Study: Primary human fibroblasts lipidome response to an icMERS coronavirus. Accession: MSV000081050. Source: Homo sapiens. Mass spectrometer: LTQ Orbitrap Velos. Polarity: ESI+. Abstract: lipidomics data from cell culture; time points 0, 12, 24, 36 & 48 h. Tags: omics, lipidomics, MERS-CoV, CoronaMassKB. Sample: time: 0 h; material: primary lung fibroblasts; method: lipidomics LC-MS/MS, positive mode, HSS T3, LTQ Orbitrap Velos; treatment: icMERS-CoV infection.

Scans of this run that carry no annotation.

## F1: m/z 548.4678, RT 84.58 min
>30% at m/z 540.0491, 531.4269, 530.5989, 490.3853, 489.3192, 488.2344, 474.9182.
5-30% at m/z 540.8068, 529.8860, 513.4078, 491.2676, 461.2567, 447.4576, 443.5163, 418.4158, 417.4454, 379.3549, 361.3080, 306.2390, 305.1895, 295.1355, 177.1600.

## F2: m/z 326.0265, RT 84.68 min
>30% at m/z 267.0121, 265.9778.
5-30% at m/z 309.2583, 308.2356, 307.3770, 291.2982.
<5% at m/z 290.2886, 288.9859, 284.1536, 264.1637, 252.2415, 181.9608, 137.0758.

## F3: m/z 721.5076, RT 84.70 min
>30% at m/z 704.7240, 703.6431, 661.5225, 636.0590, 436.4152, 184.0731.
5-30% at m/z 705.5831, 692.3655, 685.4801, 663.3501, 647.9863, 645.5729, 639.4525, 621.4796, 606.7993, 597.6541, 595.5718, 551.5127, 479.5795, 443.2709, 356.7560, 261.1772.

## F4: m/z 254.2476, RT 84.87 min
>30% at m/z 237.1763, 236.1692, 226.1260, 196.1867.
5-30% at m/z 213.1360, 212.0159, 198.1879, 195.2352, 194.2011, 190.2350, 183.2092, 180.2125, 173.0086, 169.0487, 168.1674, 166.1687, 156.1097, 151.1637, 150.0884, 139.0014, 100.1390, 86.1092.

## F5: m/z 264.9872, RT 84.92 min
>30% at m/z 264.9868, 224.9789, 223.9781, 222.9769.
5-30% at m/z 221.9929.
<5% at m/z 207.0030.

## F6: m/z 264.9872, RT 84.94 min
>30% at m/z 247.2051, 133.1120.
5-30% at m/z 248.2288, 246.2342, 237.1753, 229.1627, 223.1830, 222.2730, 209.2127, 207.0960, 205.0911, 203.1435, 183.1466, 181.1011, 177.1230, 166.1543, 149.1194, 134.1328, 121.1228, 109.1257.
<5% at m/z 201.1575, 123.0435.

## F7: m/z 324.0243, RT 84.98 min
>30% at m/z 307.2620, 306.2071, 265.0406, 263.9317.
5-30% at m/z 305.3705, 282.2127, 281.1752, 266.0991, 262.2643, 260.1443, 253.2585, 248.1763, 239.1169, 193.1805, 180.0531, 179.2241, 176.9804.
<5% at m/z 288.2615, 251.2033, 250.1756, 235.1686, 151.1091.

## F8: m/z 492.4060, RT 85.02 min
>30% at m/z 475.4780, 474.3711, 447.4760, 432.3180, 270.2899.
5-30% at m/z 483.5239, 462.7678, 460.4270, 446.7227, 439.4942, 436.4374, 434.3483, 433.2914, 429.1816, 407.3802, 405.2474, 404.2301, 387.1689, 360.3582, 225.8467, 179.0252, 169.1007.

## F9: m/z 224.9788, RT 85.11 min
>30% at m/z 224.9790.
5-30% at m/z 166.9574.
<5% at m/z 207.9761, 197.0374, 196.9662, 184.9681, 183.1130, 180.0118, 179.0272, 166.9787, 164.9227, 162.0004, 138.0006, 105.0337.

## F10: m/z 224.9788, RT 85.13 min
>30% at m/z 207.1833, 182.7946, 179.0981.
5-30% at m/z 208.1499, 197.1314, 189.1388, 184.0089, 164.9770, 151.1197, 133.0744, 119.0315.
<5% at m/z 209.1406, 170.9282, 166.9592, 140.0121, 139.0692, 123.0855.

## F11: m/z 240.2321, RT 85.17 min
>30% at m/z 222.2704, 181.9372, 181.0325, 180.0874.
5-30% at m/z 223.2729, 197.1027, 196.1719, 194.1576, 184.1892, 164.2148, 151.1436, 100.1220.
<5% at m/z 212.1072, 207.1534, 152.1570, 98.0907.

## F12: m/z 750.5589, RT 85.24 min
>30% at m/z 184.0732.
5-30% at m/z 641.9028, 626.5862, 617.0224, 424.4617, 417.2169, 290.1803, 270.9326, 246.9727, 196.8296, 185.0767, 118.9069.

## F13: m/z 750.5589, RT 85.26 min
>30% at m/z 733.5832, 732.6024, 626.7637, 390.3625, 184.0493.
5-30% at m/z 707.7513, 706.0629, 704.6007, 693.2770, 692.6230, 691.4659, 690.5422, 689.7669, 687.2647, 665.6705, 663.4869, 652.5471, 609.8282, 563.3257, 535.7525, 392.4442, 364.4023.

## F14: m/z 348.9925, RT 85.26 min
>30% at m/z 339.9771, 306.3010, 303.7996, 288.9828, 249.1449, 171.8633, 145.0512.
5-30% at m/z 250.0450, 115.8817.

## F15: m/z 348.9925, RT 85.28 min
>30% at m/z 331.3276.
5-30% at m/z 340.3436, 313.2918, 307.2079, 305.2544, 303.3383, 292.6785, 291.2477, 289.1504, 261.2418, 209.1906, 189.1948, 178.9919, 149.0993.
<5% at m/z 321.3669, 287.3189, 273.1009, 249.3145, 225.1789, 205.2139, 151.1670, 109.0819.

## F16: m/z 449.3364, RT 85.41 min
>30% at m/z 431.4615, 391.2743, 389.3127, 291.2362, 290.2305, 142.1296, 141.1451.
5-30% at m/z 432.3336, 421.3134, 406.4314, 390.1248, 372.3242, 365.2368, 364.0531, 333.2886, 309.2108, 308.2856, 289.2058, 209.2251, 99.0999, 86.0539, 85.0512.

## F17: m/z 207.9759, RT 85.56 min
>30% at m/z 207.9760.
<5% at m/z 190.1592, 190.1193, 166.0864, 151.1251, 118.9522, 115.8760.

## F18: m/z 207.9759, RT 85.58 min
>30% at m/z 191.2098.
5-30% at m/z 166.1614, 165.1103, 151.9741, 150.0652, 148.0516, 145.9800, 138.8729, 137.0687, 125.1179, 121.1259.

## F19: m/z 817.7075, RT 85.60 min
>30% at m/z 799.8112, 184.0029.
5-30% at m/z 757.6944, 186.0107, 184.9973.
<5% at m/z 759.6425, 495.8925.

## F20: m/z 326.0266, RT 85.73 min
>30% at m/z 267.0771, 266.0127.
5-30% at m/z 309.2843, 308.2853, 307.2544, 283.0928, 269.2392, 268.0126, 211.1170, 193.2077.
<5% at m/z 263.1266, 244.0511, 241.2482, 237.2766, 181.1369.

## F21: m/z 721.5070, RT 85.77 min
>30% at m/z 710.7884, 704.6829, 703.7924, 702.9857, 686.7116, 663.4511, 661.8049, 593.5037, 578.7791, 491.5847, 184.0681.
5-30% at m/z 713.3398, 705.5338, 662.5055, 659.0326, 643.7884, 639.7025, 637.6621, 552.6125, 551.3682, 483.3713, 437.2988.

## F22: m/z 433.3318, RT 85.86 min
>30% at m/z 149.0231, 98.9839.
5-30% at m/z 415.3612, 320.9210, 225.9604, 210.9505, 208.9523, 184.1994, 179.0260.
<5% at m/z 424.2907, 247.9550, 236.1119, 206.9386, 193.9242, 125.0361, 98.0672, 92.0675, 90.9805.

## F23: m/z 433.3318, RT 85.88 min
>30% at m/z 416.3303, 415.4382, 323.0151, 320.9510, 307.2247, 293.1707, 289.2505, 275.1992, 141.1402, 127.0922.
5-30% at m/z 424.9591, 397.4763, 390.9523, 375.2070, 374.1470, 373.1539, 318.8775, 288.2738, 209.0349, 179.0770, 148.9987, 99.1141.

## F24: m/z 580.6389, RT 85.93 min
>30% at m/z 563.6654, 562.6696.
5-30% at m/z 544.5598, 522.3790, 521.4360, 520.5104, 499.1745, 325.4024, 312.2398, 297.3512, 296.2800.
<5% at m/z 523.4404, 519.8312, 492.3348, 393.2981.

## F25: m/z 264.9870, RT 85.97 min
>30% at m/z 264.9867, 223.9781, 222.9768.
5-30% at m/z 224.9788, 221.9927.
<5% at m/z 247.9721.

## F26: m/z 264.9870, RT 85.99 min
>30% at m/z 247.2954, 133.1397, 132.0541.
5-30% at m/z 248.0348, 237.2668, 229.2677, 221.0744, 209.1328, 207.1337, 205.1352, 203.0414, 191.1773, 181.1254, 177.1803, 167.0499, 137.1722, 134.1302, 123.0536, 109.1361.
<5% at m/z 211.1689, 146.0993, 110.0279.

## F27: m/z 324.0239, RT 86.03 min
>30% at m/z 306.2520, 265.0039, 264.1220.
5-30% at m/z 307.2513, 304.3645, 297.2293, 289.3445, 288.2487, 282.3213, 281.1852, 278.3281, 266.0695, 263.1219, 239.0840, 197.0299, 181.0692, 180.0211, 179.0683.
<5% at m/z 268.2601, 262.1960, 221.1943, 170.1836.

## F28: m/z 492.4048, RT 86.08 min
>30% at m/z 475.5298, 474.4525, 447.4027, 434.3023, 433.4889.
5-30% at m/z 484.0561, 483.2475, 456.2324, 449.3308, 446.3339, 432.2560, 414.9487, 414.3210, 408.4305, 407.2351, 406.0243, 405.2218, 404.1624, 391.0981, 362.3296, 322.2168, 270.2591.

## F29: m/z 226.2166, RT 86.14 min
>30% at m/z 208.1398, 167.1189, 166.0957.
5-30% at m/z 210.0794, 209.1292, 190.2114, 185.0290, 184.0800, 182.1789, 181.0589, 179.1606, 168.1879, 155.1985, 138.0933, 124.1490, 123.0610, 100.1244, 86.0829, 72.1011, 58.0474.
<5% at m/z 148.0898, 127.0409.

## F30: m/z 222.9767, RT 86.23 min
>30% at m/z 205.1472, 181.9594, 177.0656, 163.1340.
5-30% at m/z 208.9980, 207.0309, 206.2544, 204.0592, 195.2278, 194.1525, 187.1974, 181.0454, 180.1190, 164.9788, 155.1684, 149.0372, 127.0406, 123.0958.
<5% at m/z 199.9609, 167.1910, 164.0518, 139.1687.

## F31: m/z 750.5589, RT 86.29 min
>30% at m/z 184.0734.
5-30% at m/z 626.5852, 551.6166, 420.3004, 377.2303, 334.3561, 325.1178, 312.9912, 270.9700, 256.2834, 248.7960, 224.9594, 186.0784, 185.0780, 182.1887, 154.1641, 153.8976, 150.9757, 117.9723, 110.9731.

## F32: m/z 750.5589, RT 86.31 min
>30% at m/z 732.6495, 690.6825, 665.5999, 626.6385, 361.4447, 184.0453.
5-30% at m/z 733.6701, 707.7454, 706.7766, 692.6140, 691.8167, 689.5602, 673.0140, 664.7756, 663.5721, 650.7563, 627.6181, 607.5603, 390.2969, 387.4742, 365.3336, 364.4091.

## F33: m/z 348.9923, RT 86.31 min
>30% at m/z 289.3125, 288.9832, 288.8835, 217.2678, 169.1934, 120.8724, 96.0506, 95.9832.

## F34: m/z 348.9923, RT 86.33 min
>30% at m/z 331.3485.
5-30% at m/z 330.1966, 313.3613, 307.1326, 292.2769, 291.0668, 289.2236, 288.2033, 267.0700, 264.1792, 263.2593, 255.1060, 253.1609, 252.1586, 244.9574, 233.1993, 217.9743, 193.1202, 189.0854, 183.1223, 182.0842, 177.1840.

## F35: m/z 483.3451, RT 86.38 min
>30% at m/z 466.4449, 465.4888, 423.3049.
5-30% at m/z 475.0638, 474.1237, 448.5363, 447.3835, 441.4546, 440.4797, 437.4305, 425.4358, 424.4681, 409.4883, 405.1799, 398.1750, 353.0697, 343.2717, 339.2573, 329.3419, 301.3260, 284.1617, 171.1774.

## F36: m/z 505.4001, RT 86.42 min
>30% at m/z 496.9543, 487.5360.
5-30% at m/z 489.3690, 488.5770, 469.5385, 463.3901, 459.6831, 449.4153, 447.4015, 446.2023, 445.3517, 444.2472, 431.7024, 428.4887, 420.4830, 417.4199, 375.1634, 332.2744, 281.1991, 211.1025.
<5% at m/z 448.3349, 421.3351.

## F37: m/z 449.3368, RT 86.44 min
>30% at m/z 432.4468, 431.4441, 391.3926, 389.2811, 291.2401, 290.2631, 142.1180, 141.0720.
5-30% at m/z 433.2864, 417.3484, 414.0241, 405.3739, 393.3371, 390.1375, 365.2542, 364.2134, 344.1198, 327.2217, 309.3417, 289.3045, 277.2222, 179.1101.

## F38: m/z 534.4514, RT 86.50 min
>30% at m/z 517.4901, 516.5597, 475.2726.
5-30% at m/z 526.1419, 498.6703, 493.5384, 477.4219, 476.4123, 474.2711, 468.7786, 450.0901, 449.3511, 430.4133, 403.2721, 402.1881, 391.3306, 371.2366, 360.1225, 334.2717, 295.3094, 268.2119, 239.1513.

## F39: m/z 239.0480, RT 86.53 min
>30% at m/z 221.1562, 179.0338.
5-30% at m/z 222.1652, 211.1501, 197.0937, 196.1966, 195.2258, 193.1746, 181.0995, 133.1240.
<5% at m/z 203.1255, 177.1673, 151.1882, 137.0514, 124.0548, 123.1037, 111.1312.

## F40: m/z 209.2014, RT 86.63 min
>30% at m/z 191.1169.
5-30% at m/z 192.0479, 173.1627, 168.0709, 167.1096, 163.1513, 153.0456, 149.0716, 135.0597, 112.9983, 95.1084.
<5% at m/z 183.2017, 137.0627, 121.0138, 99.0514.

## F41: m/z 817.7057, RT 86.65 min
>30% at m/z 799.7859, 183.9608.
5-30% at m/z 800.7073, 758.6016, 184.9733.
<5% at m/z 759.7556, 757.6776, 186.0897.

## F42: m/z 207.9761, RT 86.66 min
>30% at m/z 207.9761.
<5% at m/z 196.1134, 190.1596, 178.1694, 166.1218, 166.0865, 102.9753, 95.8574, 94.9426, 92.0862, 91.8756.

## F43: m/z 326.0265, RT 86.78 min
>30% at m/z 308.3006, 266.9602, 265.9083.
5-30% at m/z 309.2037, 307.2737, 298.0521, 268.0722.
<5% at m/z 294.2227, 284.0587, 282.2142, 269.8280, 264.1497, 228.2457, 224.1454, 212.1483, 211.1370, 183.1874, 181.9845, 181.0494.

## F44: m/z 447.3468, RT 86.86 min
>30% at m/z 307.1989, 289.1102, 141.0716.
5-30% at m/z 149.0012, 99.0415, 85.0552.
<5% at m/z 429.4195.

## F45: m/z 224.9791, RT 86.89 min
>30% at m/z 224.9789.
5-30% at m/z 166.9573.
<5% at m/z 207.9760, 196.9660, 184.9678, 183.1127, 179.0268, 166.9800, 164.9225, 162.0004, 138.0004, 108.9042, 105.0335.

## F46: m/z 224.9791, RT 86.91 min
>30% at m/z 207.0832, 179.0570.
5-30% at m/z 208.1857, 206.1220, 196.9888, 189.2150, 184.0232, 183.1832, 168.1671, 166.9422, 165.0577, 161.1777, 151.0510, 141.0409, 137.1087, 123.1323, 94.9775.
<5% at m/z 182.1188, 175.2021, 138.9204, 121.0682, 97.0540.

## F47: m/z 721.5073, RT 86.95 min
>30% at m/z 703.6928, 661.5485, 184.0409.
5-30% at m/z 705.5568, 704.7044, 694.5327, 685.7297, 676.1051, 663.6711, 662.4434, 647.9565, 643.9551, 636.3652, 615.8809, 595.7854, 569.6110, 566.1112, 553.6697, 529.7769, 503.5128, 300.3148, 291.2886.

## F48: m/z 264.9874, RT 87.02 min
>30% at m/z 264.9868, 224.9789, 223.9781, 222.9768.
5-30% at m/z 221.9928.
<5% at m/z 247.9721.

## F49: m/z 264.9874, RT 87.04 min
>30% at m/z 247.1671, 181.0464, 133.0591, 132.0892.
5-30% at m/z 248.2222, 229.1772, 223.0938, 221.1189, 219.1898, 206.9531, 206.1927, 205.0478, 204.1171, 195.1091, 193.1554, 179.1929, 177.1839, 137.0187, 135.0607, 134.0172, 123.1027.
<5% at m/z 146.1477.

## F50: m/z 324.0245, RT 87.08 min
>30% at m/z 306.3263, 265.0655, 264.0462.
5-30% at m/z 307.3208, 305.2899, 288.1768, 282.1242, 279.1864, 266.0247, 263.2105, 262.2436, 252.2810, 248.2813, 224.2687, 206.1721, 180.0228, 179.1394.
<5% at m/z 281.1654, 280.2691, 267.1378, 238.2273, 226.2400.

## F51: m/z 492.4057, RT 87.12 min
>30% at m/z 475.4973, 474.4556, 434.1706, 432.5029, 270.2910.
5-30% at m/z 483.9865, 457.6512, 449.2440, 435.4341, 431.8759, 420.3636, 407.1317, 404.8171, 395.2746, 393.3076, 391.4030, 361.3947, 356.2318, 351.6552, 344.1802, 337.2745, 307.6633.

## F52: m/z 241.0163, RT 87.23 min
>30% at m/z 223.1285, 181.9515, 181.0055.
5-30% at m/z 205.2054, 199.2095, 195.2130, 183.0695, 180.0341.
<5% at m/z 224.1881, 197.1545, 155.1485, 139.9609, 100.1157, 86.0548.

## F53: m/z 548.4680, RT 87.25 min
>30% at m/z 540.3409, 531.5464, 530.4689, 489.3868, 488.2683, 475.4753.
5-30% at m/z 539.4793, 513.5955, 512.4350, 504.4272, 503.5789, 490.4186, 467.2823, 463.2620, 461.3892, 419.3803, 418.2740, 362.3426, 306.1841, 305.2079, 299.2247, 247.7572.

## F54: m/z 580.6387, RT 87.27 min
>30% at m/z 563.7666, 562.6982.
5-30% at m/z 544.3553, 523.4266, 522.4075, 521.4177, 520.5319, 519.8538, 300.3515, 296.3398.
<5% at m/z 564.5585, 550.7228, 425.3989.

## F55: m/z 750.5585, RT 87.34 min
>30% at m/z 184.0731.
5-30% at m/z 665.2703, 657.5292, 626.5770, 600.3923, 581.0206, 379.0809, 366.9888, 205.1789, 186.0786, 185.0752, 142.8400.

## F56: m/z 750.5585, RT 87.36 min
>30% at m/z 732.7344, 690.9568, 626.7327, 184.0199.
5-30% at m/z 733.5363, 692.7849, 665.6001, 663.7165, 662.8324, 634.4684, 619.5839, 577.5893, 535.7631, 522.6199, 513.4635, 493.4581, 468.3463, 402.3780, 389.9661, 387.4346, 361.2685, 185.0890.

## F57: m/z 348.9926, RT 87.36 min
>30% at m/z 288.9819.
5-30% at m/z 303.7695, 268.9698.

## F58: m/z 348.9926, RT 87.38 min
>30% at m/z 332.3787, 331.2675, 307.1411.
5-30% at m/z 340.8622, 330.3488, 313.3294, 306.2787, 293.2275, 292.2472, 291.2075, 286.2817, 276.0899, 265.0012, 250.7600, 249.1560, 233.0298, 231.1761, 225.1539, 205.2630, 137.1448, 133.1381, 84.9820.

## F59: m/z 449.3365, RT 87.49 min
>30% at m/z 431.3947, 291.1665.
5-30% at m/z 433.2120, 432.3707, 419.5082, 406.3298, 405.3588, 392.2271, 391.3134, 390.3149, 389.2945, 386.3556, 309.3332, 308.2442, 290.1960, 289.2436, 195.1422, 151.1102, 143.0872, 100.1217.
<5% at m/z 418.3270, 321.3406.

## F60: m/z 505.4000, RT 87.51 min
>30% at m/z 497.1341, 488.4534, 487.5691, 447.3325, 445.4191.
5-30% at m/z 489.2641, 486.9203, 477.2195, 470.3566, 463.3018, 462.3643, 449.3800, 446.3856, 443.4550, 434.4265, 428.3852, 421.2805, 417.4062, 408.4731, 384.2752, 375.3436, 283.1040.

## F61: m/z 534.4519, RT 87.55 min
>30% at m/z 517.4080, 516.6102, 476.4218, 474.5783, 473.7776.
5-30% at m/z 525.5326, 515.9406, 499.7664, 496.1870, 493.3621, 490.6586, 477.3942, 475.4805, 450.1627, 449.3375, 439.2521, 406.3853, 397.9966, 351.3934, 281.3243, 265.1462, 261.2864.

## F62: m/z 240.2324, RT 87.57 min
>30% at m/z 222.1892, 182.0026, 180.9646, 179.9974.
5-30% at m/z 223.2280, 205.2239, 199.0408, 198.1222, 197.1711, 196.0153, 184.1823, 179.0534, 154.9460, 100.1189.
<5% at m/z 211.2508, 199.9955, 194.1996, 141.1246, 72.0978.

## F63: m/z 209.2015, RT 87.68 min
>30% at m/z 191.0985.
5-30% at m/z 192.1363, 182.2177, 168.0298, 167.0489, 149.0766, 137.1122, 135.0863.
<5% at m/z 181.1285, 177.0808, 151.0698, 123.1177.
